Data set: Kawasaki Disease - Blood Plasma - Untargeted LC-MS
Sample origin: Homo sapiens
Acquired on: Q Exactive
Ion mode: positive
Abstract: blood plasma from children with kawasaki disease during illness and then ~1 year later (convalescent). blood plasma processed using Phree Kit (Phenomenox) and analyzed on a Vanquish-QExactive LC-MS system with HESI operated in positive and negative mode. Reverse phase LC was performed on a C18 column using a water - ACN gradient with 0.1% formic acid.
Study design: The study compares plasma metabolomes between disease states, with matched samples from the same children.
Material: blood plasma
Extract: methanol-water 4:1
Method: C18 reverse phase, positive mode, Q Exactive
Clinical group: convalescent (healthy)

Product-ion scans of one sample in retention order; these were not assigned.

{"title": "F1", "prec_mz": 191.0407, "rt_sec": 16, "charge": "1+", "m_z": [62.9823, 80.9481, 173.0301, 191.0407], "I": [4, 2, 20, 100]}

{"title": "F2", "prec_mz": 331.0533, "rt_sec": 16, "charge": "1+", "m_z": [56.9654, 80.9482, 82.9453, 96.9221, 98.9193, 125.1079, 199.0760, 225.0552, 243.0658, 261.0757, 269.0452, 287.0559, 305.0663, 331.0533], "I": [26, 27, 19, 42, 15, 10, 19, 51, 48, 10, 29, 77, 26, 100]}

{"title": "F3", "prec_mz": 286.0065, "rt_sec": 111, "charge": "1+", "m_z": [50.0712, 163.0071, 181.0176, 183.0330, 184.0053, 199.0280, 217.0384, 226.2035, 244.9796, 262.9902, 281.0007, 281.8938], "I": [5, 15, 44, 7, 7, 98, 10, 6, 26, 100, 64, 7]}

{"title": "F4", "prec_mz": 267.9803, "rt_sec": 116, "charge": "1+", "m_z": [117.0575, 143.0731, 145.0526, 163.0066, 165.9940, 181.0173, 184.0039, 199.0282, 217.0388, 225.9690, 262.9905, 267.9797], "I": [32, 18, 6, 5, 4, 28, 4, 54, 6, 100, 28, 26]}

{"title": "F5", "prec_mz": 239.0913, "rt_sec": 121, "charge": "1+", "m_z": [69.0455, 84.9600, 95.9798, 165.0546, 175.0780, 179.0706, 193.0861, 221.0806, 239.0901], "I": [5, 11, 5, 7, 6, 89, 100, 12, 78]}

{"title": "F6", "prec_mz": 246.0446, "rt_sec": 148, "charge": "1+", "m_z": [84.9601, 127.9219, 159.1113, 173.7875, 174.0217, 203.0112, 212.0148, 212.0361, 222.8992, 228.0328, 240.9101, 246.0443], "I": [11, 7, 8, 6, 7, 9, 6, 6, 7, 11, 17, 100]}

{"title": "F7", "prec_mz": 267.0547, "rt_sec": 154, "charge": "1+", "m_z": [56.9653, 61.0207, 89.9329, 155.1616, 234.2366, 241.0757, 249.0449, 267.0542], "I": [18, 4, 4, 4, 4, 7, 9, 100]}

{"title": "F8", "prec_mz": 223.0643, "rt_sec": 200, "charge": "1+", "m_z": [84.9598, 116.1156, 207.0329, 209.0124, 223.0630], "I": [57, 20, 24, 29, 100]}

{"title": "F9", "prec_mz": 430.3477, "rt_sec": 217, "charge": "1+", "m_z": [217.1897, 245.1542, 323.2683, 341.2776, 358.2825, 359.2888, 377.3000], "I": [5, 5, 4, 6, 24, 100, 45]}

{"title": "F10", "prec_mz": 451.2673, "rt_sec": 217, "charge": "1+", "m_z": [88.0284, 265.9411, 309.2196, 396.2242, 414.2409, 432.2532, 451.2671], "I": [10, 11, 12, 14, 42, 23, 100]}

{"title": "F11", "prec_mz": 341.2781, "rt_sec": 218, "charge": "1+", "m_z": [82.1086, 209.1328, 227.1433, 297.2523, 322.2577, 323.2663, 331.2297, 341.2775], "I": [5, 100, 48, 8, 8, 53, 7, 60]}

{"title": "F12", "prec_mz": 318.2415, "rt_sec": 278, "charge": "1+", "m_z": [114.0673, 191.0514, 224.9413, 270.2796, 318.2411], "I": [7, 6, 11, 7, 100]}

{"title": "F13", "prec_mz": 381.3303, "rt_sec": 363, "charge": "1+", "m_z": [55.0043, 65.9706, 79.8715, 129.0479, 145.0426, 293.6761, 341.3977, 381.3305], "I": [3, 4, 4, 16, 17, 4, 4, 100]}
